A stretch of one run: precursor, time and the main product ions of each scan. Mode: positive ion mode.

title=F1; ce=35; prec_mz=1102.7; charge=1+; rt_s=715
mz           Height
485.3        211
486.2        146
487.2        146
608.2        157
647.2        164
648.4        266
665.3        630
666.3        999
1044.5       258
1084.4       338
END

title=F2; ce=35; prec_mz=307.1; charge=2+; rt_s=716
mz           Height
130.1        885
242.6        288
269.6        347
275.6        529
298.5        936
355.1        999
381.0        76
409.0        154
484.1        579
538.2        115
END

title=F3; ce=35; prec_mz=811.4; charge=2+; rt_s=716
mz           Height
666.1        222
680.0        677
681.0        190
722.6        192
736.6        999
737.4        162
788.1        145
1164.4       179
1165.5       163
1221.5       110
END

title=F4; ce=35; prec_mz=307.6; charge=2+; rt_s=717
mz           Height
130.1        999
242.7        356
269.7        351
275.7        557
298.7        865
355.1        917
356.2        104
409.1        112
484.0        573
538.1        150
END

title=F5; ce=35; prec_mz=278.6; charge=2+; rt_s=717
mz           Height
84.1         55
130.1        616
241.1        110
247.1        446
255.6        66
270.0        999
270.6        47
298.0        594
427.1        329
493.0        45
END

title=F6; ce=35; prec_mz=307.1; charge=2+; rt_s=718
mz           Height
130.2        972
242.7        350
269.6        338
275.5        559
298.6        878
355.1        999
381.0        77
409.2        165
484.0        482
538.1        141
END

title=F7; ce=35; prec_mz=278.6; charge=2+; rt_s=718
mz           Height
84.1         66
130.0        568
214.0        61
241.1        88
247.0        489
255.6        53
270.1        999
298.0        558
352.0        49
427.1        311
END

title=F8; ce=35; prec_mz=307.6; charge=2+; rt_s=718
mz           Height
130.1        964
242.7        332
269.7        349
275.7        509
298.5        734
299.2        187
355.0        999
356.0        106
484.1        545
485.2        106
END

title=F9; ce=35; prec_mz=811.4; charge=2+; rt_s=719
mz           Height
666.1        211
680.0        649
680.9        135
722.6        159
736.6        999
737.4        157
788.1        148
1164.4       201
1165.4       134
1221.5       101
END

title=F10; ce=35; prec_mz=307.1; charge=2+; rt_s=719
mz           Height
130.1        903
242.8        295
269.6        297
275.7        524
298.6        918
355.1        999
381.0        62
409.1        157
484.1        483
538.0        144
END

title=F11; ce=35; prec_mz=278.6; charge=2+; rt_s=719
mz           Height
84.2         60
130.2        596
214.1        46
241.1        102
247.1        403
255.6        59
270.1        999
298.0        534
427.1        283
493.0        38
END

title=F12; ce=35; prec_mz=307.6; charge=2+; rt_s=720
mz           Height
130.1        938
242.7        295
269.7        332
275.7        484
298.7        999
355.1        893
356.1        122
409.1        138
484.1        539
538.2        132
END

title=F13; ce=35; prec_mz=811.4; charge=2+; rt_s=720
mz           Height
666.1        267
680.1        999
681.0        139
722.6        245
736.2        537
736.9        893
788.1        235
1164.5       229
1165.5       199
1222.4       148
END

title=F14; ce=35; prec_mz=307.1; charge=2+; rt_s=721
mz           Height
130.1        939
242.7        382
269.6        333
275.6        579
298.5        918
355.1        999
381.0        43
409.1        146
484.1        536
538.0        141
END

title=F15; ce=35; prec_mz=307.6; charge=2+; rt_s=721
mz           Height
130.1        912
242.7        363
269.7        374
275.7        519
298.6        933
355.1        999
356.2        113
409.0        128
484.1        524
538.2        152
END

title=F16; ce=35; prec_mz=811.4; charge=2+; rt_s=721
mz           Height
666.1        288
680.1        791
681.0        184
722.7        226
736.6        999
737.4        174
788.2        151
1164.4       160
1165.4       283
1222.4       159
END

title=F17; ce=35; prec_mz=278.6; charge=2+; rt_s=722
mz           Height
84.2         60
130.1        516
214.1        44
241.2        111
247.1        412
255.6        54
270.1        999
298.1        438
427.1        270
481.0        44
END

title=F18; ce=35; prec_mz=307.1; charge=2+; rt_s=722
mz           Height
130.1        942
242.5        248
243.2        75
269.6        351
275.6        478
298.5        888
355.0        999
409.2        143
484.1        547
538.1        134
END

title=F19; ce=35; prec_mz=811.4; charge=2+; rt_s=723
mz           Height
666.1        195
680.3        730
722.9        199
736.8        999
788.2        147
793.6        78
1065.5       61
1164.4       120
1165.5       202
1222.4       95
END

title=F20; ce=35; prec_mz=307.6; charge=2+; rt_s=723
mz           Height
130.2        999
242.7        354
269.7        352
275.7        525
298.5        737
299.2        205
355.0        965
356.1        116
484.1        532
538.1        134
END

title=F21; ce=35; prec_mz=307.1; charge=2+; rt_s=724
mz           Height
130.2        915
242.6        314
269.7        391
275.6        504
298.6        803
355.1        999
381.0        49
409.1        120
484.1        601
538.1        149
END

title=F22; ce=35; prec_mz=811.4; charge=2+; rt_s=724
mz           Height
666.5        177
680.0        643
681.0        137
722.7        166
736.6        999
737.3        251
788.4        111
1164.5       160
1165.4       174
1222.5       108
END

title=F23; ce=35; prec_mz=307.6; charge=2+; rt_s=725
mz           Height
130.2        903
242.5        228
269.7        395
275.6        489
280.1        117
298.7        981
355.1        999
409.1        141
484.0        548
538.1        159
END

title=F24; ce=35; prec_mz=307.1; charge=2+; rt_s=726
mz           Height
130.1        991
242.6        255
269.6        336
275.6        509
298.5        971
355.0        999
381.1        67
409.1        102
484.1        532
538.0        140
END

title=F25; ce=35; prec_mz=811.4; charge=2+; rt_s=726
mz           Height
666.1        260
680.2        783
681.0        187
723.0        205
728.0        108
736.7        999
737.4        236
788.2        142
1164.4       147
1165.4       222
END

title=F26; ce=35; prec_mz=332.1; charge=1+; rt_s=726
mz           Height
108.2        31
136.2        28
152.1        77
170.1        82
314.1        999
END

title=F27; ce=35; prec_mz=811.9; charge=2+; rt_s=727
mz           Height
666.4        320
680.2        743
681.0        304
722.9        234
736.7        999
737.3        397
788.5        222
1165.4       251
1166.4       114
1222.5       118
END

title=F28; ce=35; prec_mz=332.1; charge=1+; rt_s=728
mz           Height
108.2        27
136.1        26
152.1        75
170.1        82
314.1        999
END

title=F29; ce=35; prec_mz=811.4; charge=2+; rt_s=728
mz           Height
665.7        116
666.4        183
680.1        603
680.9        188
722.7        199
736.6        999
737.4        284
788.1        169
1164.4       137
1165.3       214
END

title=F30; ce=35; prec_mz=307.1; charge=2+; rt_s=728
mz           Height
130.1        932
242.8        418
269.6        272
275.7        550
298.6        869
355.1        999
381.1        69
409.2        139
484.1        569
538.1        152
END

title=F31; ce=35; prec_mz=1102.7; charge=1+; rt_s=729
mz           Height
485.3        109
486.3        205
608.4        124
647.2        155
648.3        256
665.3        958
666.4        999
892.3        104
1044.3       480
1084.6       415
END

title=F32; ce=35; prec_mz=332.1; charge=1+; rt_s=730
mz           Height
108.2        28
136.1        27
152.1        82
170.1        74
314.1        999
END

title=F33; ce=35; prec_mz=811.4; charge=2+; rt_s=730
mz           Height
666.2        254
680.1        715
680.9        202
723.0        210
736.6        999
737.5        299
788.5        156
1164.4       146
1165.5       231
1222.5       125
END

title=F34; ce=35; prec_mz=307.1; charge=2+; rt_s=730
mz           Height
130.2        901
242.7        325
269.6        351
275.6        498
298.6        888
355.0        999
381.0        62
409.0        128
484.1        542
538.1        130
END

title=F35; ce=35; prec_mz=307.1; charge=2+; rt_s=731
mz           Height
130.2        895
242.5        275
269.6        332
275.6        474
298.6        947
355.1        999
381.0        65
409.1        150
484.0        540
538.2        129
END

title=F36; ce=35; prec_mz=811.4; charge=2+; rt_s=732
mz           Height
665.8        145
666.5        132
680.0        693
681.0        129
722.6        191
736.5        999
737.4        203
788.0        164
1164.5       218
1165.5       158
END

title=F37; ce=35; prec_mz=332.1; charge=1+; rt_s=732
mz           Height
108.2        37
136.1        51
152.1        67
170.2        76
314.1        999
END

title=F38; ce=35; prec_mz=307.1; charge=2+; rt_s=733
mz           Height
130.1        917
242.5        247
269.7        350
275.6        510
298.6        890
355.1        999
381.0        70
409.1        154
484.1        547
538.1        155
END

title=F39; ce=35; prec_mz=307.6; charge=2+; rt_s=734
mz           Height
130.1        876
242.7        415
269.7        349
275.7        508
298.7        902
355.1        999
356.1        146
409.1        107
484.0        491
538.1        115
END

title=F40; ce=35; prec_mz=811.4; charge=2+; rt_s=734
mz           Height
666.1        262
680.1        699
681.0        191
723.1        192
736.6        999
737.4        242
788.1        186
1164.5       167
1165.5       191
1222.5       110
END

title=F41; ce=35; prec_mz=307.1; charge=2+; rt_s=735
mz           Height
130.1        890
242.7        328
269.7        359
275.6        477
298.6        919
355.1        999
356.1        64
409.1        114
484.0        505
538.0        139
END

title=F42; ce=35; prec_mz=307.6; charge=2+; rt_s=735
mz           Height
130.0        999
242.7        290
269.5        290
275.7        453
298.6        845
355.1        966
356.0        121
409.2        121
484.1        589
538.1        130
END

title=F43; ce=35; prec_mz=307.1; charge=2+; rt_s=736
mz           Height
130.1        845
242.6        258
269.5        329
275.6        559
298.6        826
355.1        999
381.1        78
409.1        136
484.1        531
538.1        121
END

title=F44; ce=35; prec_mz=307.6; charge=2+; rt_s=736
mz           Height
130.2        964
242.6        448
269.8        326
275.7        391
298.6        999
355.2        937
356.1        112
409.1        118
484.1        474
538.2        107
END

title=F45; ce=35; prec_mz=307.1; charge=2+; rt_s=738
mz           Height
130.2        806
242.7        303
269.6        356
275.7        455
298.6        871
355.1        999
381.1        61
409.0        111
484.1        507
538.0        112
END

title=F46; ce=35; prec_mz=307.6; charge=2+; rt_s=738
mz           Height
130.1        990
242.7        329
269.7        380
275.6        479
276.2        152
298.5        876
299.2        164
355.1        999
484.1        613
538.1        147
END

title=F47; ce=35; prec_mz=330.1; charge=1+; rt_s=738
mz           Height
136.1        999
202.1        40
END

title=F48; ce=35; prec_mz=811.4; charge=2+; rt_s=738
mz           Height
666.1        234
679.7        238
680.4        556
722.6        220
736.6        999
737.4        313
788.2        112
1164.5       170
1165.5       177
1222.4       115
END

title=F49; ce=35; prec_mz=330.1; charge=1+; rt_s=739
mz           Height
136.1        999
202.1        37
END

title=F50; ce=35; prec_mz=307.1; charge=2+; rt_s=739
mz           Height
130.1        993
242.5        245
269.7        421
275.6        501
298.6        892
355.1        999
380.9        88
409.0        136
484.1        522
538.2        122
END

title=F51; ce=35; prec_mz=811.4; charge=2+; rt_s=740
mz           Height
666.1        196
679.8        346
680.4        473
722.6        173
736.6        999
737.5        184
788.1        144
1065.4       97
1164.4       184
1165.5       142
END

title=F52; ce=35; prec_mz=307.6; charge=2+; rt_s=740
mz           Height
130.1        986
242.5        263
269.7        350
275.7        539
298.7        959
355.1        999
356.1        101
409.2        103
484.0        564
538.0        132
END

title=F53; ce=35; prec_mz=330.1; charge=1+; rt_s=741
mz           Height
136.0        999
202.1        34
END

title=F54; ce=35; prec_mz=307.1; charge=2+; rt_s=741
mz           Height
130.2        992
242.7        290
269.6        370
275.6        532
298.6        967
355.1        999
381.0        61
409.2        128
484.1        595
538.1        137
END

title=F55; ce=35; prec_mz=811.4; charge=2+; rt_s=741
mz           Height
666.1        304
679.7        492
680.4        505
681.0        150
722.6        238
736.4        721
737.1        999
788.1        227
1164.5       289
1165.5       233
END

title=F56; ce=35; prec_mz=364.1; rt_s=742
mz           Height
132.2        54
152.1        999
217.1        255
231.2        225
232.1        58
273.2        67
300.2        159
327.2        136
346.1        67
355.4        153
END

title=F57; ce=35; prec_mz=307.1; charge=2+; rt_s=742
mz           Height
130.2        900
242.6        283
269.6        349
275.7        495
298.6        855
355.1        999
381.0        69
409.0        113
484.1        500
538.0        167
END

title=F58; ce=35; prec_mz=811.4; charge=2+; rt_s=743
mz           Height
665.8        118
666.5        139
680.0        643
680.9        126
722.6        188
736.6        999
737.4        204
788.5        123
1164.5       178
1165.5       164
END

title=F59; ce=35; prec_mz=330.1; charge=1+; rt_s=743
mz           Height
136.1        999
151.2        29
168.2        54
202.1        30
312.0        40
END

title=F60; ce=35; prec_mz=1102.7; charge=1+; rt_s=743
mz           Height
485.3        161
486.3        190
607.2        105
647.3        179
648.3        322
665.3        858
666.3        999
989.5        116
1044.4       249
1084.4       312
END

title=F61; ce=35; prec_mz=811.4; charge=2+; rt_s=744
mz           Height
665.8        114
666.5        141
680.0        682
722.6        189
736.6        999
737.4        227
788.1        161
1164.4       199
1165.4       126
1221.5       93
END

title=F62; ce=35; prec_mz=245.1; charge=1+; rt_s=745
mz           Height
113.1        999
165.2        21
169.9        22
221.1        244
226.2        20
227.1        62
235.6        50
END

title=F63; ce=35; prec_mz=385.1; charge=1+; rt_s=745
mz           Height
134.2        522
136.1        835
232.0        83
250.1        999
END

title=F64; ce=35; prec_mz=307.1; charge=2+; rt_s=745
mz           Height
130.1        869
242.6        345
269.6        386
275.6        504
298.5        944
355.1        999
381.1        71
409.0        134
484.1        515
538.2        130
END

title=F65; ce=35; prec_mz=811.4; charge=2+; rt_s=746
mz           Height
665.7        105
666.5        124
680.0        651
680.9        145
722.6        180
736.6        999
737.4        131
788.5        118
1164.5       209
1165.5       146
END

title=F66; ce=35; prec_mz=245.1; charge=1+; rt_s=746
mz           Height
113.1        999
165.1        31
170.1        25
221.2        214
227.2        41
235.7        62
END

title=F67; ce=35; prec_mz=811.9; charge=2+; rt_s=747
mz           Height
666.6        276
680.1        318
681.0        613
723.1        203
736.6        301
737.5        999
788.8        178
1165.7       172
1166.5       166
1223.5       116
END

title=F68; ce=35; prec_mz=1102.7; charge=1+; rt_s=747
mz           Height
485.2        160
486.3        169
608.3        125
647.3        167
648.3        253
665.2        564
666.2        999
892.3        90
1044.5       235
1084.5       389
END

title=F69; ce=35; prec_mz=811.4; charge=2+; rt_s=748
mz           Height
666.1        289
679.9        326
680.5        623
722.7        212
736.7        999
737.4        242
793.6        132
1164.4       159
1165.5       230
1222.5       145
END

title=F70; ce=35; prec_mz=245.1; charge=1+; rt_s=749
mz           Height
113.1        999
170.0        27
216.1        23
221.3        106
227.0        41
235.8        22
END

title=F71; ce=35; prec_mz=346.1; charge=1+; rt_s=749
mz           Height
152.1        999
END

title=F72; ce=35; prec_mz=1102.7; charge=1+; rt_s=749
mz           Height
485.3        117
486.3        228
607.4        147
647.2        163
648.4        304
665.2        736
666.2        999
893.4        150
1044.4       303
1084.5       445
END

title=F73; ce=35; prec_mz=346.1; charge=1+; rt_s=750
mz           Height
152.1        999
END

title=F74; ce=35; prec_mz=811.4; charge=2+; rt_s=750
mz           Height
666.1        230
680.0        698
681.0        119
722.6        181
736.6        999
737.4        165
788.0        176
1164.4       207
1165.5       154
1221.4       110
END

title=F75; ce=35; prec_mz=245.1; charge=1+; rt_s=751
mz           Height
113.0        999
170.1        25
216.0        22
221.3        24
226.2        27
227.0        27
236.0        32
END

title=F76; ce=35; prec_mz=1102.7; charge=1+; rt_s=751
mz           Height
485.3        122
486.3        173
608.4        88
647.5        166
648.3        213
665.2        693
666.3        999
893.3        94
1044.2       296
1084.4       332
END

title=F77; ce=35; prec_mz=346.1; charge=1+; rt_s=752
mz           Height
135.1        23
152.1        999
END

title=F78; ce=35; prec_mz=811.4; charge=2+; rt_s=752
mz           Height
666.1        217
680.1        736
681.0        105
722.6        173
736.6        999
737.4        130
788.0        165
793.4        103
1164.4       183
1165.4       170
END

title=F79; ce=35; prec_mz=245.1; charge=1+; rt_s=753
mz           Height
113.1        999
END

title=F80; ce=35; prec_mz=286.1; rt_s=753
mz           Height
124.1        999
187.0        24
211.1        34
239.8        30
242.0        39
250.2        37
267.1        81
268.2        39
276.7        30
279.4        26
END

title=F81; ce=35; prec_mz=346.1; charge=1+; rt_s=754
mz           Height
152.1        999
END

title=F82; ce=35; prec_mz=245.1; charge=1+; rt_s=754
mz           Height
113.1        999
227.1        33
END

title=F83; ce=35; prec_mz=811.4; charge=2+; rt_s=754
mz           Height
666.1        393
679.8        577
680.5        668
722.7        275
736.2        625
736.9        999
788.1        255
1164.4       295
1165.4       250
1221.5       149
END

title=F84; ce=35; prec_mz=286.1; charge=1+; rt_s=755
mz           Height
124.2        999
197.2        46
227.1        60
240.3        72
241.4        57
243.1        49
249.4        57
256.2        89
268.0        55
276.7        66
END

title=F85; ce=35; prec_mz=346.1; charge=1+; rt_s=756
mz           Height
152.1        999
END

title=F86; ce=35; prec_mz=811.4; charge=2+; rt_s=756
mz           Height
666.1        251
680.1        735
681.0        118
722.4        110
723.1        122
736.6        999
737.4        148
788.1        160
1164.5       212
1165.5       148
END

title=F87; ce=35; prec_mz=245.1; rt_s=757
mz           Height
113.2        999
116.2        55
146.2        27
170.0        48
216.2        30
226.4        30
227.1        71
228.1        25
235.6        21
END

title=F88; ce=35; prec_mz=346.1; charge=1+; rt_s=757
mz           Height
152.1        999
END

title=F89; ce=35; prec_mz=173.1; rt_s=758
mz           Height
89.1         92
127.1        163
129.2        190
130.0        123
132.0        660
137.1        93
143.3        330
145.1        509
147.1        82
155.1        999
END

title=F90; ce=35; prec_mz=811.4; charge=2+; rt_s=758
mz           Height
665.8        86
666.5        155
679.7        194
680.4        539
722.9        188
736.7        999
737.4        195
788.5        104
1164.5       175
1165.4       183
END

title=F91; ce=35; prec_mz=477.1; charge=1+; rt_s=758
mz           Height
182.9        217
184.2        212
226.2        722
244.1        720
339.1        354
345.2        288
346.2        681
440.2        267
458.2        999
459.3        672
END

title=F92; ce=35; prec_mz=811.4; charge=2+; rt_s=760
mz           Height
666.0        181
680.1        643
681.0        123
722.6        191
736.6        999
737.4        173
788.6        101
1164.5       158
1165.5       158
1221.4       94
END

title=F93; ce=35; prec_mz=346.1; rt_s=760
mz           Height
152.1        999
294.6        31
299.6        51
308.6        25
END

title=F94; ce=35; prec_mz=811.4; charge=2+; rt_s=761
mz           Height
666.1        324
680.1        999
680.9        141
723.1        154
736.2        722
737.0        964
788.1        206
1164.5       274
1165.5       196
1221.5       144
END

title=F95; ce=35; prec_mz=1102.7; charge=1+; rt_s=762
mz           Height
485.2        134
486.1        150
608.2        85
647.2        130
648.2        326
665.2        668
666.3        999
893.0        92
1044.4       384
1084.5       349
END

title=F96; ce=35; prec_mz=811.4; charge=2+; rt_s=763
mz           Height
666.1        210
680.1        643
680.9        183
722.7        193
736.5        999
737.4        193
788.2        163
1164.4       207
1165.4       159
1222.5       104
END

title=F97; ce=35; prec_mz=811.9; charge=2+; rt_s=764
mz           Height
666.2        160
666.9        88
680.2        463
680.9        274
722.7        114
736.9        999
737.9        89
788.3        102
1165.4       192
1222.4       87
END

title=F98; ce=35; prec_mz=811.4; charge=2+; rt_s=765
mz           Height
666.5        160
679.7        296
680.5        476
722.6        166
736.6        999
737.6        196
788.2        119
793.6        120
1164.5       166
1165.5       162
END

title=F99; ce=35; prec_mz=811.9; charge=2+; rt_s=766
mz           Height
666.5        201
680.1        465
681.0        225
722.8        124
736.9        999
737.9        80
788.2        98
1066.4       78
1165.5       156
1222.5       84
END

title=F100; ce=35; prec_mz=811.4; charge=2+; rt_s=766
mz           Height
666.5        190
680.1        651
680.9        111
723.0        110
736.6        999
737.5        177
788.1        151
1164.5       169
1165.5       146
1222.5       115
END

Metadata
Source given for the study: Spinacia oleracea
Mass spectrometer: LTQ-FT (Thermo Fisher Scientific)
Sample: cultivar: Wasesaradaakari; organism: Spinacia oleracea; treatment: UV cut film
